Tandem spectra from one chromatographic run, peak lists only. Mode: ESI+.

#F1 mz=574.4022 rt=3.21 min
m/z	relative abundance
88.113	1
100.112	13
353.214	1
445.221	19
475.294	5
530.195	9
574.406	100

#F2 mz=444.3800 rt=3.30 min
m/z	relative abundance
59.063	39
100.114	12
102.128	5
165.088	6
175.913	5
177.112	6
217.961	7
277.217	6
299.163	10
315.169	5
315.185	8
324.221	6
361.118	4
361.895	5
383.995	7
384.253	7
385.221	4
399.247	29
427.295	19
427.315	23
427.371	10
444.380	100

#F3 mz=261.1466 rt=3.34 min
m/z	relative abundance
54.987	4
98.976	100
99.979	22
100.110	4
140.001	30
141.006	20
158.996	20
159.032	30
160.000	20
160.037	27
177.057	4
200.020	5
200.059	9
201.021	9
201.062	17
201.117	5
202.086	4
219.109	8
219.126	6
220.059	6
220.096	5
244.132	5

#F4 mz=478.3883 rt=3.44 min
m/z	relative abundance
88.076	29
88.113	88
478.384	100

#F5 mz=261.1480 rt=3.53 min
m/z	relative abundance
88.077	3
98.976	100
99.980	28
100.111	2
131.081	2
139.004	5
140.002	26
141.004	23
141.040	4
158.995	21
159.033	25
159.999	18
160.036	24
178.058	5
200.023	3
200.058	4
201.025	13
201.061	20
219.055	3
220.053	4
220.099	4
244.141	4

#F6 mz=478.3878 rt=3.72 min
m/z	relative abundance
88.076	27
88.113	100
478.383	100

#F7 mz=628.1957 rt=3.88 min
m/z	relative abundance
207.031	7
223.063	24
241.074	3
266.999	20
281.050	18
297.082	7
341.018	18
355.069	91
371.100	100
389.110	2
429.089	15
445.119	27
593.154	7
611.169	5
628.192	70

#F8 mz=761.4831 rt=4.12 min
m/z	relative abundance
179.106	4
184.074	12
185.074	2
219.174	66
616.171	4
688.418	3
744.443	4
744.466	7
761.482	100

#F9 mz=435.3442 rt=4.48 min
m/z	relative abundance
84.083	4
88.111	3
127.086	5
153.054	6
249.142	4
281.179	4
295.188	6
309.206	6
323.212	4
333.242	4
336.189	5
337.239	7
348.321	5
351.253	3
352.170	7
352.198	26
361.274	3
365.266	6
373.346	4
379.289	7
417.346	7
435.347	100

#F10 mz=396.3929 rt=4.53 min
m/z	relative abundance
59.063	100
84.081	5
88.114	7
100.112	18
102.122	3
127.084	6
255.131	4
295.132	5
297.140	3
297.180	4
297.189	10
297.227	8
297.246	5
313.159	4
338.210	5
350.344	3
351.346	7
354.237	8
379.189	5
379.302	7
379.333	9
396.393	71

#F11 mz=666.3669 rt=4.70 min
m/z	relative abundance
335.177	2
433.153	3
453.121	3
509.184	11
565.246	9
621.309	100
666.367	97

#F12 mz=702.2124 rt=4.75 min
m/z	relative abundance
147.065	1
207.031	4
221.086	2
223.064	14
266.998	11
281.051	15
297.084	8
315.092	3
341.017	27
355.069	56
371.101	50
415.037	1
429.087	37
445.119	36
463.135	2
519.135	3
643.285	2
651.148	2
667.176	13
685.181	2
699.987	1
702.213	100

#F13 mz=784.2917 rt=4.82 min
m/z	relative abundance
100.113	14
184.073	21
611.038	6
685.228	1
784.289	100

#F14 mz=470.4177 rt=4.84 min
m/z	relative abundance
83.088	9
88.077	5
88.113	17
100.113	86
101.123	8
163.145	3
285.190	6
362.225	4
365.943	7
383.231	5
383.315	5
383.332	26
410.260	4
411.124	3
417.285	6
417.329	3
435.311	3
435.389	10
453.303	3
453.329	8
453.363	3
470.422	100

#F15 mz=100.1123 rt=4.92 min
m/z	relative abundance
53.042	5
55.058	100
83.087	74
100.114	66

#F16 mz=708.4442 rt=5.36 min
m/z	relative abundance
88.076	4
88.113	37
525.505	7
593.500	2
593.520	10
593.542	2
604.252	2
621.348	100
630.282	3
648.257	6
648.275	3
648.501	4
649.486	6
649.513	5
677.215	3
691.482	9

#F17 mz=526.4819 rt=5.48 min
m/z	relative abundance
83.085	3
89.063	3
100.112	33
509.396	9
526.481	100

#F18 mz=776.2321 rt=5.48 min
m/z	relative abundance
147.065	1
207.032	2
221.081	1
223.062	6
266.995	7
281.050	16
297.083	6
326.962	1
341.016	13
355.069	37
371.099	38
389.111	2
415.036	3
429.089	20
445.119	21
503.105	13
519.138	5
741.195	14
776.228	100

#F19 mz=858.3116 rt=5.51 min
m/z	relative abundance
83.087	1
100.113	11
685.042	1
736.119	1
798.111	1
798.457	1
798.488	1
858.309	100

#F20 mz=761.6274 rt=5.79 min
m/z	relative abundance
184.073	25
703.574	100
761.623	18

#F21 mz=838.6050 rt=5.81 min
m/z	relative abundance
184.073	11
780.552	100
838.605	21

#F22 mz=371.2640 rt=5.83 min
m/z	relative abundance
59.062	10
79.057	1
88.114	1
100.112	4
111.043	1
118.921	3
121.101	1
129.053	4
162.946	21
184.072	2
222.021	6
228.132	1
239.143	1
240.030	1
264.268	12
266.149	1
272.158	2
284.213	1
354.199	2
361.098	1
362.258	28
371.264	100

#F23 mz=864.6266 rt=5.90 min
m/z	relative abundance
184.072	9
604.538	2
804.529	5
806.567	100
864.618	22

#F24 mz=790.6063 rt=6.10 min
m/z	relative abundance
184.073	14
605.546	2
732.552	100
790.600	33

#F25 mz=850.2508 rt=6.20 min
m/z	relative abundance
223.062	3
266.999	4
281.051	9
297.082	4
341.018	10
355.070	38
371.101	27
429.090	14
445.119	18
478.331	2
503.110	5
519.139	4
526.328	2
621.489	2
745.475	3
792.568	2
804.549	11
806.562	2
815.216	14
820.034	2
828.539	2
850.251	100

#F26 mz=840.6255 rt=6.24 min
m/z	relative abundance
184.073	11
782.568	100
840.620	26

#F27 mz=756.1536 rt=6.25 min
m/z	relative abundance
184.073	100

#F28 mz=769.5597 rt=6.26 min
m/z	relative abundance
184.073	18
502.328	3
575.500	2
580.541	3
597.484	11
721.476	14
758.569	100
759.568	7
769.560	20

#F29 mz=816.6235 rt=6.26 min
m/z	relative abundance
184.074	12
758.570	100
816.622	19

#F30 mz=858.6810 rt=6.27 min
m/z	relative abundance
184.072	16
758.570	24
759.572	100
814.524	7

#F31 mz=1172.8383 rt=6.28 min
m/z	relative abundance
598.481	3
623.495	5
721.488	8
722.477	4
723.485	2
746.482	3
758.568	17
759.574	3
760.557	4
780.554	52
781.551	37
782.561	25
783.540	3
804.538	6
804.559	8
805.562	21
806.562	14
807.561	8
808.575	4
828.547	3
830.571	4
1172.837	100

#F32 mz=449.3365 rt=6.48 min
m/z	relative abundance
59.063	57
350.184	2
350.343	16
432.355	2
449.337	100

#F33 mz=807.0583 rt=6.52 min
m/z	relative abundance
146.979	6
184.072	16
385.274	5
601.514	27
602.532	6
623.500	100
624.508	20
747.494	91
747.571	3
748.500	8
748.544	3
807.058	37

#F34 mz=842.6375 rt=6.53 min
m/z	relative abundance
184.073	12
784.585	100
842.637	23

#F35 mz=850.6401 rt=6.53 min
m/z	relative abundance
184.074	12
730.427	2
765.553	3
792.586	100
850.640	20

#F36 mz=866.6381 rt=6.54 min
m/z	relative abundance
184.073	9
806.561	2
808.584	100
866.635	25

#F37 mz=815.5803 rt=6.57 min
m/z	relative abundance
146.982	1
184.073	4
574.482	1
610.519	1
630.524	1
630.550	2
632.505	1
632.527	1
742.573	1
755.503	2
755.592	1
756.504	15
757.555	8
757.589	2
757.619	2
815.575	100

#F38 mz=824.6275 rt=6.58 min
m/z	relative abundance
184.073	13
766.572	100

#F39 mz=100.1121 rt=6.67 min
m/z	relative abundance
53.041	4
55.058	100
83.088	71
100.114	59

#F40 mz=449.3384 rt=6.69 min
m/z	relative abundance
59.062	57
59.090	3
84.081	2
100.114	6
350.181	6
350.339	41
398.793	5
449.337	100

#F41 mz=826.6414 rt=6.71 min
m/z	relative abundance
184.074	10
766.594	8
767.476	2
768.585	100
782.554	2
826.636	19

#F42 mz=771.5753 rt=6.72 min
m/z	relative abundance
184.073	42
185.077	5
504.333	2
599.503	8
723.495	13
760.585	100
761.576	2

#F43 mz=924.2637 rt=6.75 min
m/z	relative abundance
147.064	2
221.082	2
281.052	6
297.084	4
341.011	7
355.072	28
371.104	26
429.090	17
445.112	5
445.127	12
503.107	4
519.138	7
782.563	10
834.602	2
835.613	5
856.555	2
856.601	2
872.059	2
889.222	12
889.262	6
893.042	8
924.269	100

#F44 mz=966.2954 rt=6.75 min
m/z	relative abundance
59.070	3
782.541	3
782.582	9
783.566	1
791.565	3
816.564	7
834.608	3
856.594	10
881.592	6
922.650	6
936.076	2
936.523	6
936.567	6
966.298	100

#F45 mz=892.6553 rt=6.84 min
m/z	relative abundance
184.073	8
652.537	3
793.557	5
810.589	3
832.571	7
834.599	100
848.574	4
892.653	16

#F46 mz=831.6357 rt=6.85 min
m/z	relative abundance
184.073	2
506.356	1
603.526	1
648.569	11
744.554	1
772.564	16
773.593	2
786.611	1
787.578	1
787.604	2
828.979	1
831.634	100

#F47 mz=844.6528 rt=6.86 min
m/z	relative abundance
184.073	11
786.600	100
844.653	20

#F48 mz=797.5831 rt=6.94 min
m/z	relative abundance
146.983	2
184.073	51
185.078	4
502.321	3
614.517	5
625.507	6
656.548	5
738.512	8
749.509	11
786.594	100
787.602	5

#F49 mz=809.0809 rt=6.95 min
m/z	relative abundance
146.983	9
184.073	4
465.237	3
603.534	22
604.548	3
625.515	69
626.518	22
749.506	100
750.515	30
809.080	58

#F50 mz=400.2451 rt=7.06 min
m/z	relative abundance
57.076	6
74.098	10
88.075	28
88.113	100
198.090	9
199.070	2
271.154	4
271.168	16
321.198	12
338.958	9
365.263	3
383.275	5

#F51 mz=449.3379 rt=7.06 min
m/z	relative abundance
59.062	52
100.112	2
350.183	4
350.340	6
449.338	100

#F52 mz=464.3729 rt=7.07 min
m/z	relative abundance
55.056	2
74.098	43
100.113	2
197.123	1
343.010	6
363.205	6
381.203	8
447.117	16
447.137	2
464.376	100

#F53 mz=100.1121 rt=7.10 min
m/z	relative abundance
53.041	4
55.058	100
83.088	74
100.114	59

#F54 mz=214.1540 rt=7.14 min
m/z	relative abundance
59.065	2
70.068	3
77.044	3
85.042	15
113.036	32
113.952	3
127.037	6
127.086	35
141.001	11
154.081	5
154.978	7
155.083	37
172.147	5
172.985	7
172.992	8
197.130	81
214.155	100

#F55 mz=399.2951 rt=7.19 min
m/z	relative abundance
59.063	16
59.073	3
83.098	8
88.074	2
162.943	6
162.949	13
173.096	23
183.113	12
185.133	12
199.070	53
234.896	7
256.956	11
256.967	12
299.166	100
338.968	89
339.215	12
381.314	30
381.334	9
390.299	22

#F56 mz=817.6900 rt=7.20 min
m/z	relative abundance
184.074	21
634.524	4
758.520	13
758.596	3
759.636	100
761.609	2
799.631	3

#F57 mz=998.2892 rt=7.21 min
m/z	relative abundance
207.023	1
207.039	1
266.995	4
281.052	6
297.075	2
340.999	1
341.018	3
355.068	17
371.101	19
429.090	15
445.119	17
503.115	10
519.137	1
519.159	1
651.127	1
741.180	2
807.637	1
954.510	1
954.551	1
954.578	1
963.260	16
998.286	100

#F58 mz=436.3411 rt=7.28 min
m/z	relative abundance
88.112	3
127.084	5
149.023	53
167.035	18
265.159	3
279.153	10
353.181	10
391.285	77
419.324	5
419.346	7
436.337	100

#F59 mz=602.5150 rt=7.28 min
m/z	relative abundance
88.076	92
88.113	100
584.564	2
602.517	64

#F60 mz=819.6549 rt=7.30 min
m/z	relative abundance
184.072	15
504.349	6
554.334	5
579.534	70
634.576	6
635.527	10
636.537	20
678.469	8
720.542	56
759.499	38
760.535	95
760.592	18
761.588	100
761.640	13
761.663	19
790.545	7

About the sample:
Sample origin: Homo sapiens
Method: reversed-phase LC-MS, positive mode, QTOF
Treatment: rest
Clinical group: scleroderma, low risk of PAH
Material: plasma
Project: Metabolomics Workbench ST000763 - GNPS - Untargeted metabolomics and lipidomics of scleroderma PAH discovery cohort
